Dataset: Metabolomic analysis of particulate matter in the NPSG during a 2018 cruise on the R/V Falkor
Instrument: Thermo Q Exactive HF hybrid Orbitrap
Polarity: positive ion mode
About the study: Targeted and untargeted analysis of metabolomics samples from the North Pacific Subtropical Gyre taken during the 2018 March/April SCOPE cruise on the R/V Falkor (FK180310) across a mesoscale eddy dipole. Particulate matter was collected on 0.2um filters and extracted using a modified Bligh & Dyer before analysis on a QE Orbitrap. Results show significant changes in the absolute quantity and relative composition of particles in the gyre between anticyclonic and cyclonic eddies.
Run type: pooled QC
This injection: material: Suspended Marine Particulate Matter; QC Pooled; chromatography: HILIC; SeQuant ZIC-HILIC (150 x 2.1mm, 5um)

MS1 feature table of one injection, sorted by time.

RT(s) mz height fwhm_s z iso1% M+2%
44 341.158 5.7e4 72 - - -
44 450.270 5.3e4 41 - - -
44 158.027 5.1e4 26 - - -
44 216.086 4.5e4 13 - - -
44 272.150 4.2e4 17 - - -
44 193.134 4.0e4 8 - - -
45 208.120 8.5e4 10 - - -
45 137.071 6.7e4 71 - - -
45 197.104 5.6e4 7 - - -
45 209.140 5.1e4 10 - - -
45 211.119 5.0e4 7 - - -
45 184.109 5.0e4 7 - - -
45 183.088 4.9e4 7 - - -
45 155.118 4.4e4 11 - - -
45 308.207 4.3e4 38 - - -
46 88.040 4.6e4 38 - - -
46 136.022 4.3e4 19 - - -
46 119.069 4.0e4 21 - - -
47 154.098 2.1e5 10 - - -
47 192.124 1.4e5 10 - - -
47 123.067 1.1e5 5 - - -
47 178.109 1.1e5 10 - - -
47 166.109 1.0e5 10 - - -
47 164.093 9.0e4 8 - - -
47 217.120 8.8e4 10 - - -
47 222.135 8.0e4 10 - - -
47 180.114 7.1e4 18 - - -
47 156.077 7.0e4 7 - - -
47 182.129 6.9e4 8 - - -
47 194.140 6.6e4 10 - - -
47 189.002 6.5e4 8 - - -
47 194.104 6.2e4 7 - - -
47 141.102 5.3e4 9 - - -
47 179.129 5.2e4 8 - - -
47 188.092 4.5e4 8 - - -
47 203.092 4.4e4 48 - - -
47 273.170 4.4e4 24 - - -
47 198.149 4.0e4 61 - - -
47 90.056 3.9e4 28 - - -
47 71.050 3.8e4 6 - - -
47 73.077 1.8e5 6 - - -
47 329.158 8.0e4 126 - - -
47 278.212 6.8e4 389 - - -
47 242.223 5.8e4 72 - - -
47 352.233 5.2e4 27 - - -
47 225.123 4.4e4 24 - - -
47 378.249 4.4e4 16 - - -
47 244.119 4.4e4 11 - - -
47 130.134 4.2e4 26 - - -
47 311.147 4.0e4 14 - - -
48 334.023 6.6e4 83 - - -
48 357.191 5.2e4 41 - - -
50 229.144 1.3e5 403 - - -
50 207.102 5.9e4 33 - - -
50 334.222 5.5e4 132 - - -
50 185.154 4.7e4 24 - - -
50 240.123 4.3e4 10 - - -
50 251.164 4.3e4 25 - - -
50 289.165 4.1e4 23 - - -
50 221.118 3.9e4 39 - - -
50 317.160 3.8e4 15 - - -
51 354.940 5.5e4 40 - - -
51 153.074 4.6e4 39 - - -
52 106.066 4.4e4 18 - - -
52 290.269 3.6e4 5 - - -
53 100.113 1.0e5 292 - - -
53 64.017 4.4e4 19 - - -
53 304.212 4.1e4 11 - - -
53 448.254 3.8e4 11 - - -
53 153.066 3.6e4 5 - - -
54 94.548 4.4e4 16 - - -
55 434.239 5.0e4 14 - - -
55 381.231 4.0e4 10 - - -
55 172.181 3.8e4 19 - - -
56 160.097 4.6e4 39 - - -
56 107.050 4.0e4 15 - - -
56 299.185 3.7e4 21 - - -
56 271.190 3.6e4 7 - - -
56 330.191 3.5e4 12 - - -
57 234.077 1.2e5 143 - - -
57 335.978 4.8e4 24 - - -
57 191.107 4.2e4 10 - - -
57 116.119 4.2e4 18 - - -
57 404.228 4.0e4 15 - - -
58 325.164 3.9e4 15 - - -
58 214.108 3.3e4 14 - - -
59 226.144 3.6e4 7 - - -
60 325.201 5.1e4 94 - - -
60 173.081 4.7e4 51 - - -
60 275.149 4.4e4 22 - - -
60 118.123 4.3e4 40 - - -
60 346.186 4.2e4 27 - - -
60 269.035 3.7e4 17 - - -
60 227.091 3.6e4 8 - - -
60 228.131 4.1e4 14 - - -
61 123.056 7.4e4 5 - - -
61 127.098 7.3e4 5 - - -
61 141.066 5.1e4 7 - - -
61 141.077 4.6e4 5 - - -
62 105.045 4.8e4 53 - - -
63 167.143 4.2e4 19 - - -
63 159.117 3.9e4 21 - - -
63 434.238 3.9e4 6 - - -
63 71.050 3.8e4 5 - - -
65 149.060 3.8e4 13 - - -
66 74.069 3.5e4 13 - - -
68 143.070 6.0e4 117 - - -
68 223.097 4.7e4 21 - - -
68 378.249 4.4e4 7 - - -
68 264.181 4.4e4 9 - - -
68 136.022 4.4e4 22 - - -
68 191.107 4.3e4 11 - - -
68 165.102 3.8e4 13 - - -
68 225.123 3.7e4 16 - - -
68 193.134 3.7e4 17 - - -
69 85.040 9.3e4 13 - - -
69 94.547 4.9e4 18 - - -
69 123.055 4.2e4 7 - - -
70 137.060 4.8e4 29 - - -
70 141.055 4.8e4 33 - - -
70 340.348 4.5e4 28 - - -
70 244.118 3.9e4 12 - - -
70 192.102 3.8e4 10 - - -
70 227.091 3.5e4 6 - - -
72 335.190 4.3e4 37 - - -
72 301.127 4.2e4 6 - - -
72 408.259 4.1e4 13 - - -
73 192.124 1.8e5 14 - - -
73 168.113 1.8e5 9 - - -
73 155.093 1.7e5 15 - - -
73 142.098 1.6e5 5 - - -
73 156.113 1.5e5 17 - - -
73 139.098 1.5e5 5 - - -
73 195.124 1.4e5 8 - - -
73 166.109 1.1e5 8 - - -
73 131.082 8.0e4 52 - - -
73 156.077 7.9e4 20 - - -
73 196.133 5.4e4 52 - - -
73 114.055 4.5e4 18 - - -
74 99.067 1.2e5 15 - - -
74 117.066 1.0e5 12 - - -
74 146.092 8.6e4 8 - - -
74 142.086 4.5e4 10 - - -
74 337.206 4.4e4 27 - - -
74 448.255 4.3e4 12 - - -
75 338.181 4.1e4 36 - - -
77 128.118 1.5e5 14 - - -
77 90.055 4.2e4 9 - - -
77 172.181 3.8e4 9 - - -
78 164.082 5.5e4 14 - - -
78 100.040 5.8e4 24 - - -
78 167.154 4.9e4 38 - - -
79 273.170 4.0e4 11 - - -
79 137.060 3.9e4 11 - - -
79 101.080 3.7e4 7 - - -
81 101.035 8.5e4 17 - - -
82 147.080 3.9e4 34 - - -
83 226.144 3.9e4 15 - - -
83 107.050 3.6e4 5 - - -
83 290.269 3.5e4 8 - - -
84 340.348 3.8e4 13 - - -
85 275.149 4.9e4 37 - - -
85 64.016 4.8e4 35 - - -
86 168.113 2.3e5 5 - - -
86 139.098 2.2e5 4 - - -
86 193.109 2.1e5 5 - - -
86 137.082 2.0e5 4 - - -
86 152.118 2.0e5 5 - - -
86 216.124 1.6e5 6 - - -
86 179.093 1.6e5 8 - - -
86 134.071 9.8e4 8 - - -
86 141.066 9.2e4 21 - - -
86 188.092 7.8e4 4 - - -
86 162.103 7.2e4 20 - - -
86 226.108 6.1e4 12 - - -
86 218.103 5.6e4 59 - - -
86 183.113 5.1e4 31 - - -
86 84.045 4.4e4 19 - - -
86 279.159 4.1e4 11 - - -
87 454.265 4.6e4 7 - - -
87 313.143 4.6e4 51 - - -
88 153.074 4.3e4 15 - - -
88 346.186 4.2e4 14 - - -
88 225.123 4.0e4 11 - - -
88 311.147 4.0e4 16 - - -
89 354.940 4.9e4 53 - - -
89 335.978 4.2e4 32 - - -
89 357.099 3.5e4 14 - - -
90 96.056 6.4e4 48 - - -
91 378.249 4.1e4 28 - - -
92 192.102 3.8e4 6 - - -
92 286.165 3.5e4 10 - - -
92 318.155 4.3e4 35 - - -
92 167.154 4.2e4 19 - - -
92 143.067 4.1e4 11 - - -
92 71.050 3.1e4 6 - - -
93 141.054 5.4e4 34 - - -
93 438.270 5.4e4 56 - - -
93 404.228 4.4e4 8 - - -
93 185.154 4.2e4 27 - - -
